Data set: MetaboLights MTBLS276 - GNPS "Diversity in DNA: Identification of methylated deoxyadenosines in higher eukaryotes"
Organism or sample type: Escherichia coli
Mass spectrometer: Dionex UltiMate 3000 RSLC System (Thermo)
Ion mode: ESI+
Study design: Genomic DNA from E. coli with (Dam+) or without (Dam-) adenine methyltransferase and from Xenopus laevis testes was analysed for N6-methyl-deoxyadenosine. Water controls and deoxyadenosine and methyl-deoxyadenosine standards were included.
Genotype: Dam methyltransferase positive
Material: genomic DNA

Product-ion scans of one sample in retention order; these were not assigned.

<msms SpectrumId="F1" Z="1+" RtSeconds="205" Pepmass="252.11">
<productMz>84.9598 136.0619 183.9857 184.9693 188.0227 206.0339 222.0012 234.9518</productMz>
<int>5 10 6 9 4 5 7 100</int>
</msms>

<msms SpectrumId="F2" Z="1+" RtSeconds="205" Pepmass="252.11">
<productMz>56.0499 136.0620 183.9852 184.9694 195.9855 206.0332 222.0008 234.9518</productMz>
<int>4 10 5 9 4 5 6 100</int>
</msms>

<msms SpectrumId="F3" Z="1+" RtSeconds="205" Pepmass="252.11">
<productMz>136.0620 178.0392 183.9854 184.9691 188.0230 195.9861 206.0339 222.0013 222.9853 234.9518</productMz>
<int>11 4 4 10 5 5 5 9 5 100</int>
</msms>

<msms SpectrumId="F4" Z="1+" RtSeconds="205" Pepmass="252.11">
<productMz>84.9598 136.0622 178.0385 183.9852 184.9690 206.0342 222.0011 234.9518</productMz>
<int>4 8 5 5 10 5 6 100</int>
</msms>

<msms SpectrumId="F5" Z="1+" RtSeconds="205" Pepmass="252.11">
<productMz>136.0617 184.9694 206.0330 222.0011 228.9140 234.9518</productMz>
<int>10 9 6 6 4 100</int>
</msms>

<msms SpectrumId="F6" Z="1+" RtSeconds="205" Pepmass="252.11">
<productMz>84.9597 136.0617 183.9850 184.9698 188.0233 206.0336 222.0016 228.9142 234.9518</productMz>
<int>4 12 6 10 5 5 8 4 100</int>
</msms>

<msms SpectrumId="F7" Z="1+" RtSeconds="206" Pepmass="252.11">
<productMz>136.0619 183.9854 184.9694 195.9854 206.0339 222.0018 222.9845 228.9138 234.9517</productMz>
<int>9 5 8 4 6 6 5 5 100</int>
</msms>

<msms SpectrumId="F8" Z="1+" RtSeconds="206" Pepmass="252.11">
<productMz>84.9597 136.0620 178.0383 183.9863 184.9693 188.0233 206.0338 222.0008 222.9851 234.9517</productMz>
<int>5 9 4 5 8 4 4 8 5 100</int>
</msms>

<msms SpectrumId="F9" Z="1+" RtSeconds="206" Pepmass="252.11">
<productMz>84.9598 136.0620 184.9692 188.0233 195.9853 206.0322 222.0013 222.9850 228.9140 234.9517</productMz>
<int>5 12 10 5 4 5 7 6 5 100</int>
</msms>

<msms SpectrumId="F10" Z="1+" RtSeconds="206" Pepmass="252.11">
<productMz>84.9598 136.0620 183.9856 184.9694 195.9855 206.0338 222.0014 222.9846 234.9518</productMz>
<int>5 13 4 10 5 4 7 5 100</int>
</msms>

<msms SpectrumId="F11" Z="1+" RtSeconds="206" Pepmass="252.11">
<productMz>136.0619 183.9859 184.9696 195.9851 206.0340 222.0014 222.9850 234.9518</productMz>
<int>9 5 9 5 5 7 5 100</int>
</msms>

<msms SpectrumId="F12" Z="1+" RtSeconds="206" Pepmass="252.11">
<productMz>84.9599 136.0620 183.9856 184.9694 188.0234 206.0342 222.0011 222.9852 228.9143 234.9518</productMz>
<int>6 12 5 10 6 5 6 5 5 100</int>
</msms>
